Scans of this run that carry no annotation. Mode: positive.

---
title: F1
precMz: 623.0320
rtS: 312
mzs: [289.9295, 331.9427, 351.9501, 393.9632, 413.9694, 415.9658, 455.9822, 457.9778, 475.9889, 477.9849, 540.0037, 541.0057, 558.0146, 623.0314]
intensities: [0.085, 0.140, 0.107, 0.261, 0.161, 0.139, 0.222, 0.068, 0.248, 0.369, 1.000, 0.108, 0.319, 0.777]

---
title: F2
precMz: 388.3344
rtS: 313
mzs: [70.0311, 84.0481, 88.0431, 114.0620, 115.0643, 130.9752, 132.0747, 133.0785, 148.9873, 150.0875, 283.2490, 284.2536, 285.2569, 388.3325]
intensities: [0.026, 0.013, 0.064, 0.122, 0.014, 0.025, 0.672, 0.062, 0.019, 0.063, 1.000, 0.258, 0.020, 0.093]

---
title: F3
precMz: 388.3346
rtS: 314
mzs: [70.0276, 85.0674, 86.0618, 88.0429, 114.0611, 132.0750, 133.0776, 150.0870, 202.0877, 225.0279, 283.2489, 284.2519, 388.3335]
intensities: [0.029, 0.028, 0.037, 0.081, 0.075, 0.753, 0.049, 0.110, 0.019, 0.039, 1.000, 0.338, 0.145]

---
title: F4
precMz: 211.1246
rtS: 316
mzs: [70.0298, 72.0091, 86.0628, 98.0285, 114.0624, 115.0676, 130.9755, 138.1008, 153.0440, 154.0488, 155.1303, 183.1277, 194.1018, 211.1248]
intensities: [0.854, 0.100, 0.249, 0.642, 0.355, 0.118, 0.088, 0.750, 0.147, 1.000, 0.122, 0.339, 0.124, 0.947]

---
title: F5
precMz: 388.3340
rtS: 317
mzs: [88.0425, 95.0541, 109.0703, 114.0611, 132.0751, 133.0767, 150.0877, 223.0436, 225.0263, 226.0231, 283.2491, 284.2541, 299.0542, 388.3335]
intensities: [0.074, 0.030, 0.031, 0.051, 0.516, 0.048, 0.064, 0.019, 0.088, 0.018, 1.000, 0.189, 0.035, 0.107]

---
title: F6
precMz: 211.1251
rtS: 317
mzs: [70.0286, 86.0625, 98.0289, 111.9988, 114.0624, 130.9768, 138.1020, 153.0405, 154.0491, 155.1304, 183.1270, 194.0939, 209.1103, 211.1254]
intensities: [0.768, 0.315, 0.740, 0.075, 0.357, 0.112, 0.570, 0.112, 1.000, 0.134, 0.310, 0.082, 0.096, 0.849]

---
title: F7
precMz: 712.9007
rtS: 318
mzs: [86.0630, 129.0754, 187.1220, 201.1030, 229.1002, 231.0627, 258.0924, 284.1464, 286.1287, 300.1456, 302.1031, 399.1235, 417.1375, 530.2282]
intensities: [0.307, 0.199, 0.199, 0.503, 0.241, 1.000, 0.238, 0.217, 0.182, 0.178, 0.465, 0.167, 0.570, 0.234]

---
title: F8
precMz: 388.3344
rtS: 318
mzs: [114.0616, 132.0746, 133.0768, 148.9861, 167.0320, 207.0126, 223.0459, 225.0252, 226.0277, 227.0188, 283.2495, 284.2530, 299.0504, 388.3367]
intensities: [0.087, 0.604, 0.087, 0.088, 0.145, 0.199, 0.228, 0.868, 0.118, 0.106, 1.000, 0.233, 0.234, 0.140]

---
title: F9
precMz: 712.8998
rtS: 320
mzs: [86.0631, 129.0745, 199.1598, 201.1035, 203.0630, 229.1006, 231.0627, 232.0667, 258.0915, 284.1461, 286.1260, 302.1046, 417.1368, 530.2241]
intensities: [0.332, 0.192, 0.150, 0.449, 0.153, 0.186, 1.000, 0.146, 0.277, 0.161, 0.155, 0.502, 0.360, 0.146]

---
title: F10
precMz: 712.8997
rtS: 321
mzs: [86.0635, 129.0757, 187.1219, 201.1031, 203.0658, 229.1012, 231.0621, 258.0923, 286.1263, 300.1452, 302.1044, 399.1269, 417.1370, 418.1391]
intensities: [0.383, 0.186, 0.176, 0.384, 0.169, 0.184, 1.000, 0.144, 0.263, 0.185, 0.598, 0.191, 0.481, 0.135]

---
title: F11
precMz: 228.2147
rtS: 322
mzs: [88.0428, 98.9437, 102.0592, 181.0746, 182.0736, 228.2148]
intensities: [0.143, 0.051, 0.154, 0.244, 0.049, 1.000]

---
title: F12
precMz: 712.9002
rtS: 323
mzs: [86.0632, 129.0737, 187.1224, 201.1045, 229.1015, 231.0627, 258.0932, 284.1467, 286.1258, 300.1434, 302.1032, 399.1277, 417.1375, 530.2267]
intensities: [0.357, 0.209, 0.139, 0.403, 0.182, 1.000, 0.212, 0.180, 0.209, 0.177, 0.370, 0.161, 0.374, 0.179]

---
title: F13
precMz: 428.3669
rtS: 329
mzs: [69.0334, 81.0347, 83.0514, 84.0477, 93.0364, 95.0539, 99.0137, 121.0725, 129.0415, 151.1217, 309.2662, 310.2708, 311.2773, 428.3649]
intensities: [0.039, 0.018, 0.031, 0.015, 0.017, 0.030, 0.020, 0.032, 0.015, 0.015, 1.000, 0.325, 0.045, 0.075]

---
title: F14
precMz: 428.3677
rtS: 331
mzs: [70.0286, 83.0509, 95.0540, 109.0741, 121.0719, 135.0901, 161.1094, 211.1289, 247.2241, 309.2663, 310.2707, 311.2745, 373.2116, 428.3736]
intensities: [0.016, 0.034, 0.035, 0.031, 0.022, 0.024, 0.016, 0.020, 0.025, 1.000, 0.271, 0.054, 0.016, 0.091]

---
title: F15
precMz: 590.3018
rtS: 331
mzs: [115.0577, 127.0595, 136.0526, 211.0812, 244.0666, 311.2827, 312.2853, 476.9909, 510.3434, 511.3466, 547.2867, 548.2899, 587.3860, 588.3735]
intensities: [0.021, 0.019, 0.017, 0.017, 0.028, 1.000, 0.205, 0.017, 0.022, 0.021, 0.075, 0.043, 0.022, 0.020]

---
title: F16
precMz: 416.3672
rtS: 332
mzs: [71.0516, 83.0513, 86.0616, 95.0506, 109.0706, 197.0752, 283.2496, 284.2527, 285.2592, 297.2181, 297.2661, 298.2699, 299.2739, 416.3669]
intensities: [0.012, 0.015, 0.014, 0.014, 0.015, 0.012, 0.389, 0.080, 0.010, 0.011, 1.000, 0.261, 0.027, 0.095]

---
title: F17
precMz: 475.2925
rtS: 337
mzs: [141.0777, 150.9810, 251.0314, 252.0345, 253.0423, 269.0368, 307.0965, 308.1010, 325.1123, 363.1618, 364.1673, 365.1701, 419.2369, 473.3412]
intensities: [0.025, 0.018, 1.000, 0.136, 0.019, 0.027, 0.906, 0.145, 0.019, 0.562, 0.173, 0.024, 0.033, 0.371]

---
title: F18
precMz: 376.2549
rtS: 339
mzs: [86.0272, 117.0412, 118.0438, 119.0572, 131.0578, 143.0591, 145.0755, 146.0788, 157.0779, 159.0929, 160.0948, 171.0937, 185.1121, 376.2536]
intensities: [0.137, 0.251, 0.045, 0.407, 0.145, 0.063, 1.000, 0.110, 0.059, 0.434, 0.060, 0.050, 0.098, 0.049]

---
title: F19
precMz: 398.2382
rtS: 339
mzs: [109.0726, 131.0592, 263.2189, 283.2486, 297.2663, 302.2350, 396.1604, 398.2382]
intensities: [0.038, 0.023, 0.035, 0.071, 0.028, 0.034, 0.034, 1.000]

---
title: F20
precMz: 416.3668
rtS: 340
mzs: [70.0295, 84.0481, 88.0428, 114.0618, 132.0748, 133.0784, 150.0877, 251.0293, 283.2511, 297.2656, 311.2822, 312.2861, 313.2879, 416.3664]
intensities: [0.013, 0.010, 0.053, 0.097, 0.753, 0.060, 0.081, 0.031, 0.012, 0.010, 1.000, 0.267, 0.028, 0.175]

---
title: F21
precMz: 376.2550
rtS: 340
mzs: [86.0269, 117.0412, 118.0444, 119.0566, 120.0608, 131.0582, 143.0593, 145.0758, 146.0789, 159.0928, 160.0968, 171.0942, 185.1099, 376.2534]
intensities: [0.148, 0.252, 0.035, 0.622, 0.053, 0.141, 0.034, 1.000, 0.139, 0.428, 0.046, 0.033, 0.042, 0.050]

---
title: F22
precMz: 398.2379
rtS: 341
mzs: [283.2468, 398.2380]
intensities: [0.021, 1.000]

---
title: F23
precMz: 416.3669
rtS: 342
mzs: [70.0293, 88.0428, 95.0532, 114.0614, 132.0748, 133.0780, 150.0876, 251.0313, 283.2502, 297.2677, 311.2824, 312.2865, 313.2870, 416.3664]
intensities: [0.028, 0.047, 0.014, 0.105, 0.789, 0.082, 0.106, 0.026, 0.021, 0.022, 1.000, 0.316, 0.020, 0.207]

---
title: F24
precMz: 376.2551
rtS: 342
mzs: [86.0268, 91.0216, 117.0405, 118.0452, 119.0570, 120.0602, 129.0431, 131.0583, 145.0756, 146.0795, 159.0930, 160.0963, 185.1096, 376.2539]
intensities: [0.165, 0.036, 0.198, 0.044, 0.669, 0.083, 0.034, 0.134, 1.000, 0.133, 0.421, 0.065, 0.045, 0.049]

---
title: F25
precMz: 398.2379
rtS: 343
mzs: [283.2511, 398.2379]
intensities: [0.047, 1.000]

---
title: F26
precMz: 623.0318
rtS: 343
mzs: [289.9306, 331.9431, 351.9505, 393.9638, 413.9701, 415.9654, 455.9828, 457.9782, 475.9897, 477.9852, 540.0037, 541.0049, 558.0146, 623.0309]
intensities: [0.083, 0.117, 0.081, 0.207, 0.140, 0.140, 0.186, 0.062, 0.228, 0.378, 1.000, 0.092, 0.325, 0.829]

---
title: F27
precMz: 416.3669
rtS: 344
mzs: [70.0283, 88.0424, 95.0539, 114.0613, 132.0749, 133.0789, 150.0877, 251.0299, 297.2681, 311.2827, 312.2852, 313.2894, 416.3659]
intensities: [0.023, 0.049, 0.018, 0.108, 0.809, 0.065, 0.050, 0.011, 0.011, 1.000, 0.255, 0.031, 0.170]

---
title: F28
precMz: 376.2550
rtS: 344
mzs: [86.0261, 91.0217, 105.0390, 117.0407, 119.0568, 120.0589, 131.0582, 145.0754, 146.0792, 157.0765, 159.0924, 160.0961, 185.1111, 376.2552]
intensities: [0.140, 0.034, 0.027, 0.225, 0.658, 0.078, 0.096, 1.000, 0.119, 0.040, 0.466, 0.044, 0.053, 0.054]

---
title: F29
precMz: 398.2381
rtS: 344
mzs: [86.0635, 283.2521, 297.2626, 396.2216, 398.2386]
intensities: [0.061, 0.065, 0.037, 0.043, 1.000]

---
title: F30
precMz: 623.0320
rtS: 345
mzs: [289.9309, 331.9429, 351.9500, 393.9633, 413.9701, 415.9655, 455.9819, 457.9766, 475.9888, 477.9847, 540.0034, 541.0054, 558.0145, 623.0314]
intensities: [0.058, 0.122, 0.083, 0.209, 0.165, 0.128, 0.212, 0.067, 0.218, 0.351, 1.000, 0.092, 0.337, 0.817]

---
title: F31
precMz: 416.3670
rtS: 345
mzs: [70.0295, 84.0465, 88.0424, 109.0734, 114.0617, 115.0655, 132.0747, 133.0790, 150.0882, 297.2693, 311.2825, 312.2851, 313.2915, 416.3666]
intensities: [0.020, 0.017, 0.060, 0.015, 0.133, 0.020, 0.827, 0.062, 0.104, 0.012, 1.000, 0.289, 0.032, 0.193]

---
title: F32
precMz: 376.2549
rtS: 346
mzs: [86.0267, 117.0405, 118.0435, 119.0566, 120.0580, 131.0579, 133.0761, 145.0754, 146.0790, 159.0931, 160.0968, 190.1014, 204.1557, 245.0487]
intensities: [0.187, 0.255, 0.036, 0.962, 0.152, 0.146, 0.102, 1.000, 0.147, 0.361, 0.080, 0.040, 0.098, 0.049]

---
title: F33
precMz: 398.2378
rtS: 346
mzs: [87.0120, 143.0595, 171.0942, 283.2457, 340.3493, 398.2384]
intensities: [0.099, 0.076, 0.066, 0.088, 0.146, 1.000]

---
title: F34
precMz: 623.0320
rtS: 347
mzs: [289.9302, 331.9427, 351.9501, 393.9631, 413.9703, 415.9660, 455.9823, 457.9797, 475.9895, 477.9852, 540.0040, 541.0048, 558.0150, 623.0313]
intensities: [0.073, 0.123, 0.098, 0.223, 0.152, 0.138, 0.197, 0.055, 0.221, 0.384, 1.000, 0.106, 0.321, 0.838]

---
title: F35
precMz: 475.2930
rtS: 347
mzs: [143.0544, 195.0629, 245.0470, 251.0314, 252.0340, 253.0347, 269.0440, 307.0967, 308.1003, 311.2809, 363.1631, 364.1647, 365.1727, 419.2259]
intensities: [0.012, 0.018, 0.016, 1.000, 0.111, 0.015, 0.028, 0.659, 0.175, 0.021, 0.504, 0.165, 0.017, 0.029]

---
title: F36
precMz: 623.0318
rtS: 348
mzs: [289.9305, 331.9423, 351.9503, 393.9626, 413.9712, 415.9660, 455.9816, 457.9786, 475.9895, 477.9853, 540.0035, 541.0059, 558.0143, 623.0318]
intensities: [0.076, 0.131, 0.062, 0.237, 0.142, 0.136, 0.187, 0.059, 0.217, 0.381, 1.000, 0.099, 0.319, 0.804]

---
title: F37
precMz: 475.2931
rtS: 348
mzs: [91.0235, 119.0574, 147.0918, 251.0303, 252.0338, 253.0356, 269.0424, 307.0973, 308.1011, 309.1049, 311.2816, 363.1619, 364.1650, 419.2276]
intensities: [0.015, 0.014, 0.019, 1.000, 0.181, 0.015, 0.022, 0.819, 0.136, 0.039, 0.019, 0.532, 0.160, 0.037]

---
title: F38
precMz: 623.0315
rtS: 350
mzs: [289.9313, 331.9424, 351.9502, 393.9625, 413.9687, 415.9657, 455.9823, 457.9777, 475.9884, 477.9848, 540.0035, 541.0062, 558.0148, 623.0306]
intensities: [0.083, 0.153, 0.117, 0.251, 0.170, 0.138, 0.217, 0.067, 0.249, 0.394, 1.000, 0.097, 0.321, 0.788]

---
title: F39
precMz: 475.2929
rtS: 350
mzs: [251.0310, 252.0346, 253.0356, 269.0423, 307.0975, 308.1015, 309.1070, 325.1094, 363.1628, 364.1662, 365.1639, 419.2260, 420.2263]
intensities: [1.000, 0.112, 0.015, 0.017, 0.760, 0.183, 0.014, 0.020, 0.471, 0.125, 0.011, 0.021, 0.012]

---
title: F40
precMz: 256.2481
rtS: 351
mzs: [71.0157, 74.0245, 83.0525, 88.0430, 95.0536, 102.0603, 103.0640, 111.0485, 116.0790, 130.0956, 144.1109, 158.1322, 172.1459, 256.2473]
intensities: [0.011, 0.012, 0.013, 0.142, 0.016, 0.102, 0.014, 0.013, 0.028, 0.033, 0.027, 0.024, 0.013, 1.000]

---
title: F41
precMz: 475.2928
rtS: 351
mzs: [147.0917, 174.9931, 251.0304, 252.0339, 253.0352, 269.0451, 307.0966, 308.0991, 309.1018, 325.1085, 363.1620, 364.1653, 365.1676, 419.2281]
intensities: [0.025, 0.023, 1.000, 0.160, 0.013, 0.025, 0.738, 0.132, 0.012, 0.020, 0.490, 0.156, 0.023, 0.027]

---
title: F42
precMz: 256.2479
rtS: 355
mzs: [86.0273, 88.0434, 102.0610, 103.0625, 116.0793, 130.0955, 130.9739, 144.1108, 172.1489, 197.1066, 200.1826, 256.2480]
intensities: [0.020, 0.125, 0.131, 0.027, 0.073, 0.044, 0.020, 0.030, 0.029, 0.021, 0.024, 1.000]

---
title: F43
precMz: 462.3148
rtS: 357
mzs: [119.0547, 171.1159, 223.0414, 225.0247, 236.1250, 299.0451, 350.1818, 351.1857, 403.3077, 462.3133]
intensities: [0.040, 0.033, 0.036, 0.068, 0.035, 0.036, 0.129, 0.073, 0.035, 1.000]

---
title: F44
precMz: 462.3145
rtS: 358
mzs: [123.0110, 299.0505, 350.1799, 351.1889, 459.3541, 462.3140]
intensities: [0.030, 0.053, 0.198, 0.056, 0.080, 1.000]

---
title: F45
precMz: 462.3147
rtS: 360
mzs: [86.0626, 223.0397, 225.0273, 299.0504, 350.1844, 459.3543, 462.3137]
intensities: [0.039, 0.047, 0.055, 0.065, 0.143, 0.040, 1.000]

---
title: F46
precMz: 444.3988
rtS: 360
mzs: [84.0478, 95.0533, 109.0707, 121.0721, 152.0442, 171.1182, 182.0617, 299.2422, 311.2831, 312.2873, 313.2929, 325.2993, 326.2997, 444.3993]
intensities: [0.023, 0.025, 0.022, 0.025, 0.020, 0.023, 0.022, 0.026, 1.000, 0.323, 0.020, 0.471, 0.122, 0.081]

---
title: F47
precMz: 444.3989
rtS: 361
mzs: [85.0671, 152.0484, 311.2824, 312.2866, 313.2904, 325.2978, 326.3016, 444.4007]
intensities: [0.013, 0.013, 1.000, 0.250, 0.030, 0.108, 0.036, 0.076]

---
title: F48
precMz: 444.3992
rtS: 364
mzs: [102.0589, 109.0709, 311.2826, 312.2860, 313.2908, 325.2978, 326.3016, 444.4004]
intensities: [0.013, 0.013, 1.000, 0.269, 0.025, 0.113, 0.046, 0.046]

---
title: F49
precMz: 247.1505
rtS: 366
mzs: [83.0272, 93.0351, 98.0294, 103.0232, 107.0289, 120.0520, 124.0592, 148.0611, 154.0499, 165.0916]
intensities: [0.057, 0.052, 0.076, 0.107, 0.068, 0.295, 1.000, 0.240, 0.119, 0.085]

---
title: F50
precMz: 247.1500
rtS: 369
mzs: [98.0279, 103.0252, 107.0317, 120.0525, 121.0524, 124.0593, 125.0639, 148.0610, 154.0490, 165.0898]
intensities: [0.160, 0.054, 0.111, 0.312, 0.050, 1.000, 0.064, 0.226, 0.237, 0.160]

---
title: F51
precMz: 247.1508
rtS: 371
mzs: [70.0306, 98.0284, 107.0313, 111.9961, 120.0523, 124.0586, 148.0624, 153.0402, 154.0491]
intensities: [0.035, 0.108, 0.057, 0.043, 0.247, 1.000, 0.283, 0.053, 0.271]

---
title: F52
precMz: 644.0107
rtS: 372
mzs: [255.2142, 269.2300, 283.2502, 284.2528, 311.2809, 312.2852, 363.1655, 640.5916, 641.4098, 641.5970, 642.4144]
intensities: [0.189, 0.065, 0.460, 0.147, 0.170, 0.070, 0.052, 0.072, 1.000, 0.085, 0.538]

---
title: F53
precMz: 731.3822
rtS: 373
mzs: [194.9820, 195.0667, 211.0607, 449.2063, 519.2508, 520.2970, 521.3022, 675.3073, 676.3320, 714.3768, 715.3881, 716.3861, 731.3814]
intensities: [0.068, 0.024, 0.030, 0.019, 0.019, 0.062, 0.037, 0.033, 0.038, 0.098, 0.047, 0.027, 1.000]

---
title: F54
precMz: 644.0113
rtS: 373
mzs: [134.0326, 255.2157, 256.2180, 283.2488, 284.2545, 311.2839, 312.2852, 640.5884, 641.4087, 641.6008, 642.4113, 644.0080]
intensities: [0.034, 0.112, 0.067, 0.587, 0.152, 0.149, 0.056, 0.044, 1.000, 0.078, 0.665, 0.034]

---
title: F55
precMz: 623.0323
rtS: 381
mzs: [289.9304, 331.9430, 351.9510, 393.9641, 413.9706, 415.9664, 455.9824, 457.9779, 475.9889, 477.9850, 540.0041, 541.0077, 558.0145, 623.0317]
intensities: [0.072, 0.148, 0.100, 0.257, 0.147, 0.140, 0.221, 0.058, 0.261, 0.417, 1.000, 0.087, 0.324, 0.797]

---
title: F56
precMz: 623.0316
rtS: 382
mzs: [289.9293, 331.9431, 351.9498, 393.9628, 413.9707, 415.9653, 455.9825, 457.9768, 475.9890, 477.9846, 540.0036, 541.0057, 558.0146, 623.0312]
intensities: [0.084, 0.135, 0.095, 0.255, 0.164, 0.135, 0.183, 0.065, 0.226, 0.363, 1.000, 0.081, 0.314, 0.729]

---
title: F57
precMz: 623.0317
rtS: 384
mzs: [289.9314, 331.9430, 351.9509, 393.9635, 413.9708, 415.9659, 455.9825, 457.9788, 475.9893, 477.9851, 540.0037, 541.0057, 558.0148, 623.0316]
intensities: [0.084, 0.138, 0.098, 0.247, 0.149, 0.146, 0.218, 0.064, 0.257, 0.377, 1.000, 0.104, 0.317, 0.720]

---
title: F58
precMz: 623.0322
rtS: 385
mzs: [289.9304, 331.9430, 351.9503, 393.9630, 413.9701, 415.9663, 455.9817, 457.9790, 475.9893, 477.9844, 540.0035, 541.0058, 558.0157, 623.0313]
intensities: [0.094, 0.160, 0.101, 0.253, 0.173, 0.157, 0.215, 0.061, 0.231, 0.384, 1.000, 0.101, 0.325, 0.761]

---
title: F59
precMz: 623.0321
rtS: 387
mzs: [289.9302, 331.9427, 351.9506, 393.9626, 413.9698, 415.9661, 455.9832, 457.9781, 475.9894, 477.9849, 540.0037, 541.0047, 558.0145, 623.0322]
intensities: [0.074, 0.146, 0.113, 0.266, 0.160, 0.155, 0.229, 0.073, 0.253, 0.399, 1.000, 0.103, 0.348, 0.774]

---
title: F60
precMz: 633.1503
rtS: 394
mzs: [223.0461, 224.0452, 225.0312, 284.9952, 285.9958, 286.9937, 299.0489, 300.0510, 301.0478, 355.0596, 356.0594, 357.0584, 361.0190, 633.1492]
intensities: [0.120, 0.099, 0.099, 0.135, 0.073, 0.108, 0.096, 0.061, 0.202, 0.133, 0.118, 0.241, 0.100, 1.000]

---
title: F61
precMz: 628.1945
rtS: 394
mzs: [223.0456, 225.0265, 266.9828, 281.0381, 284.9957, 285.9960, 299.0488, 300.0493, 355.0605, 356.0602, 357.0574, 359.0187, 371.0921, 625.0370]
intensities: [0.438, 0.235, 0.127, 0.119, 0.382, 0.141, 0.493, 0.122, 1.000, 0.364, 0.168, 0.233, 0.127, 0.118]

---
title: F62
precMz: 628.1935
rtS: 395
mzs: [73.0117, 223.0461, 225.0251, 266.9841, 281.0356, 284.9955, 285.9950, 299.0498, 355.0616, 356.0612, 357.0577, 359.0194, 371.0936, 625.0329]
intensities: [0.113, 0.505, 0.352, 0.132, 0.137, 0.491, 0.139, 0.521, 1.000, 0.471, 0.221, 0.305, 0.148, 0.172]

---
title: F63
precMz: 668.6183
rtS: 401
mzs: [283.2496, 284.2538, 309.2683, 311.2832, 312.2869, 414.2646, 495.4388, 622.0278, 664.9292, 665.4425, 666.6086, 668.6252]
intensities: [1.000, 0.200, 0.033, 0.963, 0.233, 0.024, 0.046, 0.086, 0.036, 0.039, 0.026, 0.247]

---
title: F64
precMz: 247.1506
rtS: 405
mzs: [65.9960, 83.0251, 98.0288, 107.0306, 120.0524, 124.0591, 125.0628, 148.0623, 149.0646, 153.0408, 154.0500, 165.0896, 172.0887]
intensities: [0.024, 0.035, 0.041, 0.084, 0.148, 1.000, 0.089, 0.314, 0.047, 0.033, 0.093, 0.055, 0.023]

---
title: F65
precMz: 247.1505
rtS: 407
mzs: [70.0293, 103.0240, 107.0302, 108.0338, 120.0510, 124.0590, 125.0642, 148.0613, 154.0489, 165.0896, 206.1205]
intensities: [0.028, 0.022, 0.106, 0.032, 0.137, 1.000, 0.106, 0.247, 0.171, 0.146, 0.030]

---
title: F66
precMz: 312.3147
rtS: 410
mzs: [88.0434, 116.0791, 256.2484, 312.3141]
intensities: [0.055, 0.086, 0.115, 1.000]

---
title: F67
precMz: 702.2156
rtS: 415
mzs: [194.9822, 223.0457, 225.0251, 281.0354, 284.9958, 299.0483, 300.0500, 355.0603, 356.0610, 357.0594, 359.0175, 360.0185, 371.0920, 429.0785]
intensities: [0.168, 0.434, 0.208, 0.126, 0.380, 0.619, 0.161, 1.000, 0.279, 0.234, 0.474, 0.152, 0.165, 0.130]

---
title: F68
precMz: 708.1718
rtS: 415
mzs: [223.0456, 299.0546, 301.0444, 311.2819, 356.0616, 357.0561, 358.0566, 361.0177, 495.2599, 496.2675, 551.3267, 607.3951, 608.3915, 708.1702]
intensities: [0.119, 0.082, 0.091, 0.095, 0.140, 0.159, 0.127, 0.161, 0.133, 0.115, 0.228, 0.119, 0.095, 1.000]

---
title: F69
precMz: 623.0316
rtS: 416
mzs: [289.9305, 331.9423, 351.9499, 393.9630, 413.9714, 415.9651, 455.9826, 457.9785, 475.9893, 477.9848, 540.0035, 541.0057, 558.0145, 623.0318]
intensities: [0.078, 0.134, 0.106, 0.228, 0.150, 0.139, 0.212, 0.067, 0.240, 0.375, 1.000, 0.098, 0.322, 0.722]

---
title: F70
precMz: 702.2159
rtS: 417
mzs: [167.0322, 194.9821, 223.0456, 225.0249, 284.9959, 299.0490, 300.0476, 355.0598, 356.0617, 357.0589, 359.0190, 360.0225, 371.0923, 429.0847]
intensities: [0.179, 0.296, 0.408, 0.191, 0.301, 0.655, 0.173, 1.000, 0.298, 0.222, 0.462, 0.190, 0.193, 0.253]

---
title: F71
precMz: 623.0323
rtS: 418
mzs: [289.9301, 331.9436, 351.9498, 393.9630, 413.9706, 415.9656, 455.9825, 457.9773, 475.9893, 477.9852, 540.0038, 541.0047, 558.0151, 623.0314]
intensities: [0.077, 0.130, 0.107, 0.257, 0.167, 0.143, 0.200, 0.056, 0.225, 0.369, 1.000, 0.097, 0.306, 0.744]

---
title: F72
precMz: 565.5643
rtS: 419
mzs: [81.0373, 281.2804, 282.2661, 283.2671, 284.2807, 299.2925, 300.2946, 309.3126, 310.2986, 311.3022, 312.3055, 327.3264, 328.3313, 565.5641]
intensities: [0.043, 0.180, 0.878, 0.247, 0.088, 0.185, 0.029, 0.147, 1.000, 0.266, 0.027, 0.174, 0.058, 0.046]

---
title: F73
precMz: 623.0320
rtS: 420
mzs: [289.9296, 331.9434, 351.9504, 393.9631, 413.9698, 415.9661, 455.9820, 457.9778, 475.9895, 477.9853, 540.0042, 541.0063, 558.0144, 623.0318]
intensities: [0.081, 0.121, 0.093, 0.275, 0.142, 0.152, 0.213, 0.065, 0.220, 0.395, 1.000, 0.098, 0.313, 0.785]

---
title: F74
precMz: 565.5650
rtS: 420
mzs: [137.1051, 281.2805, 282.2655, 283.2695, 284.2734, 299.2926, 300.2985, 309.3149, 310.2977, 311.3042, 312.3112, 327.3258, 328.3283, 565.5651]
intensities: [0.028, 0.164, 1.000, 0.252, 0.041, 0.156, 0.030, 0.135, 0.798, 0.199, 0.047, 0.185, 0.052, 0.051]

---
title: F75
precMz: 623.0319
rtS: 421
mzs: [289.9308, 331.9426, 351.9505, 393.9631, 413.9706, 415.9660, 455.9815, 457.9778, 475.9896, 477.9855, 540.0038, 541.0070, 558.0153, 623.0318]
intensities: [0.074, 0.143, 0.088, 0.231, 0.157, 0.154, 0.210, 0.067, 0.251, 0.387, 1.000, 0.087, 0.321, 0.769]

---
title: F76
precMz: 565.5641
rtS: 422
mzs: [281.2805, 282.2652, 283.2698, 284.2780, 299.2929, 300.2979, 309.3142, 310.2986, 311.3008, 312.3103, 327.3275, 328.3268, 563.3613, 565.5668]
intensities: [0.134, 1.000, 0.182, 0.025, 0.163, 0.022, 0.147, 0.968, 0.335, 0.045, 0.187, 0.073, 0.021, 0.034]

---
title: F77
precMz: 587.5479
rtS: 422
mzs: [251.1120, 310.2960, 393.9622, 413.9736, 437.1923, 475.9837, 558.0153, 585.4291, 587.5478]
intensities: [0.023, 0.028, 0.020, 0.021, 0.019, 0.020, 0.105, 0.035, 1.000]

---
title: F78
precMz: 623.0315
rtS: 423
mzs: [289.9298, 331.9438, 351.9501, 393.9626, 413.9703, 415.9659, 455.9819, 457.9796, 475.9890, 477.9847, 540.0037, 541.0064, 558.0150, 623.0311]
intensities: [0.103, 0.128, 0.086, 0.248, 0.158, 0.137, 0.235, 0.068, 0.228, 0.392, 1.000, 0.087, 0.332, 0.779]

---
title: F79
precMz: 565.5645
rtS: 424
mzs: [281.2798, 282.2659, 283.2698, 284.2817, 299.2934, 300.2936, 309.3157, 310.2991, 311.3016, 312.3114, 327.3251, 328.3299, 565.5641]
intensities: [0.130, 1.000, 0.218, 0.024, 0.172, 0.027, 0.140, 0.935, 0.265, 0.034, 0.163, 0.060, 0.031]

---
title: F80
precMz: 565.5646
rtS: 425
mzs: [123.0121, 281.2796, 282.2656, 283.2693, 284.2748, 299.2926, 300.2970, 309.3146, 310.2988, 311.3014, 312.3052, 327.3247, 328.3277, 565.5585]
intensities: [0.013, 0.119, 0.918, 0.163, 0.020, 0.169, 0.036, 0.170, 1.000, 0.214, 0.029, 0.148, 0.059, 0.048]

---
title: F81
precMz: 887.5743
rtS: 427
mzs: [299.2460, 300.2505, 347.0884, 523.4670, 524.4722, 631.3318, 645.3439, 646.3511, 647.3460, 887.5754]
intensities: [0.019, 0.013, 0.005, 0.007, 0.010, 0.006, 0.096, 0.026, 0.006, 1.000]

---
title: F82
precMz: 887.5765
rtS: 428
mzs: [84.9945, 299.2437, 300.2518, 524.4760, 631.3314, 632.3275, 645.3483, 646.3508, 647.3513, 659.3689, 887.5748]
intensities: [0.005, 0.024, 0.012, 0.010, 0.011, 0.005, 0.083, 0.023, 0.008, 0.010, 1.000]

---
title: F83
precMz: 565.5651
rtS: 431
mzs: [281.2810, 282.2653, 283.2688, 284.2744, 299.2928, 300.2946, 309.3146, 310.2989, 311.3026, 312.3044, 327.3252, 328.3280, 565.5627]
intensities: [0.155, 1.000, 0.185, 0.025, 0.165, 0.040, 0.165, 0.984, 0.231, 0.030, 0.161, 0.045, 0.025]

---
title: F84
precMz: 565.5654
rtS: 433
mzs: [281.2813, 282.2656, 283.2691, 284.2707, 299.2924, 300.2954, 309.3153, 310.2986, 311.3021, 312.3050, 327.3263, 328.3283, 565.5617]
intensities: [0.148, 0.970, 0.239, 0.028, 0.195, 0.038, 0.147, 1.000, 0.221, 0.027, 0.154, 0.036, 0.037]

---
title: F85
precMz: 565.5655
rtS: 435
mzs: [281.2816, 282.2656, 283.2687, 284.2727, 299.2930, 300.2954, 309.3146, 310.2986, 311.3025, 312.3046, 327.3258, 328.3292, 565.5660]
intensities: [0.153, 0.992, 0.215, 0.016, 0.191, 0.039, 0.148, 1.000, 0.270, 0.031, 0.159, 0.049, 0.035]

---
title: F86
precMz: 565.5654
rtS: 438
mzs: [281.2808, 282.2655, 283.2693, 284.2756, 299.2939, 300.2957, 309.3142, 310.2985, 311.3015, 312.3044, 327.3259, 328.3284, 565.5656]
intensities: [0.173, 0.986, 0.202, 0.030, 0.176, 0.042, 0.184, 1.000, 0.235, 0.025, 0.175, 0.034, 0.034]

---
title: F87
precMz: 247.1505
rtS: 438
mzs: [98.0280, 107.0308, 120.0515, 124.0588, 125.0617, 148.0625, 149.0677, 154.0518, 165.0890]
intensities: [0.047, 0.130, 0.096, 1.000, 0.034, 0.242, 0.032, 0.076, 0.113]

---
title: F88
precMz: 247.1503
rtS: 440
mzs: [83.0264, 98.0315, 107.0290, 120.0524, 124.0592, 125.0615, 148.0607, 149.0643, 154.0489, 165.0901, 189.0906]
intensities: [0.032, 0.026, 0.044, 0.115, 1.000, 0.135, 0.233, 0.028, 0.096, 0.074, 0.030]

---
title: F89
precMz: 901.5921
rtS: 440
mzs: [299.2457, 300.2419, 314.2647, 537.4840, 538.4848, 631.3306, 632.3306, 645.3470, 646.3475, 647.3469, 659.3605, 661.3625, 673.3712, 901.5919]
intensities: [0.010, 0.010, 0.008, 0.008, 0.012, 0.021, 0.007, 0.046, 0.008, 0.006, 0.022, 0.006, 0.006, 1.000]

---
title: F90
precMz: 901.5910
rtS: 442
mzs: [299.2468, 314.2600, 365.0950, 538.4892, 631.3271, 645.3458, 646.3519, 647.3464, 659.3618, 660.3698, 673.3771, 686.4533, 901.5905]
intensities: [0.015, 0.008, 0.007, 0.015, 0.016, 0.053, 0.010, 0.008, 0.031, 0.012, 0.010, 0.008, 1.000]

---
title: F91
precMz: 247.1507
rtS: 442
mzs: [83.0272, 98.0274, 103.0241, 107.0312, 108.0320, 120.0527, 124.0587, 125.0623, 148.0618, 149.0655, 153.0421, 154.0491, 165.0897, 189.0910]
intensities: [0.035, 0.034, 0.041, 0.037, 0.020, 0.086, 1.000, 0.080, 0.214, 0.027, 0.020, 0.104, 0.096, 0.027]

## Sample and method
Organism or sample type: Staphylococcus sp.
Acquired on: impact HD
Study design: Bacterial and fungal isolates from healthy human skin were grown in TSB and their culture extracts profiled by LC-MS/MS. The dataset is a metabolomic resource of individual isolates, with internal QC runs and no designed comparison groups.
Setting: human skin isolate
Material: culture extract of skin isolate
Medium: TSB
Extract: SPE HLB, 100% MeOH elution
Data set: Human Skin Microbiome Isolates
